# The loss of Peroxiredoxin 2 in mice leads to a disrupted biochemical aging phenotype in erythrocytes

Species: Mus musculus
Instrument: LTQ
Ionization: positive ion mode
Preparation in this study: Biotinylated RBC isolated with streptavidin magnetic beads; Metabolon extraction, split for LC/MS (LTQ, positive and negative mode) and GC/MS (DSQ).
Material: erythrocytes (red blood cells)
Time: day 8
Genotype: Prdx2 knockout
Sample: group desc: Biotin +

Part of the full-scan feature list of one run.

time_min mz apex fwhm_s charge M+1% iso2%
3.80 163.1 5.0e4 8 - - -
3.80 409.2 2.2e4 9 - - -
3.80 281.1 2.0e4 6 - - -
3.80 311.2 1.7e4 2 - - -
3.80 314.1 1.7e4 8 - - -
3.80 399.2 1.7e4 4 - - -
3.80 282.0 1.3e4 3 - - -
3.80 328.0 1.1e4 6 - - -
3.81 103.2 4.4e4 75 - - -
3.81 346.1 1.9e4 2 - - -
3.81 462.1 1.1e4 3 - - -
3.81 375.9 5.9e4 2 - - -
3.81 361.2 5.5e4 2 1 35 -
3.81 383.3 4.5e4 2 - - -
3.81 345.2 2.5e4 2 - - -
3.81 384.3 2.0e4 2 - - -
3.81 416.5 1.1e4 7 - - -
3.82 360.2 3.7e4 2 - - -
3.82 382.3 2.7e4 2 - - -
3.82 359.2 2.6e4 2 - - -
3.82 381.2 1.8e4 2 - - -
3.82 125.2 1.5e4 14 - - -
3.82 460.0 1.0e4 5 - - -
3.83 445.1 3.8e4 2 - - -
3.83 319.1 3.0e4 2 - - -
3.83 375.2 2.3e4 3 - - -
3.83 436.9 1.2e4 2 - - -
3.83 410.7 3.6e4 6 - - -
3.83 453.3 1.1e4 4 - - -
3.84 426.0 2.5e4 2 - - -
3.84 392.0 2.0e4 3 - - -
3.84 443.9 1.4e4 5 - - -
3.84 393.2 1.4e4 3 - - -
3.84 447.3 1.2e4 3 1 43 -
3.84 398.2 1.2e4 2 - - -
3.85 452.4 2.1e4 3 - - -
3.85 413.6 1.2e4 2 - - -
3.85 458.3 1.2e4 3 - - -
3.85 810.0 1.1e4 2 - - -
3.85 805.3 1.1e4 9 - - -
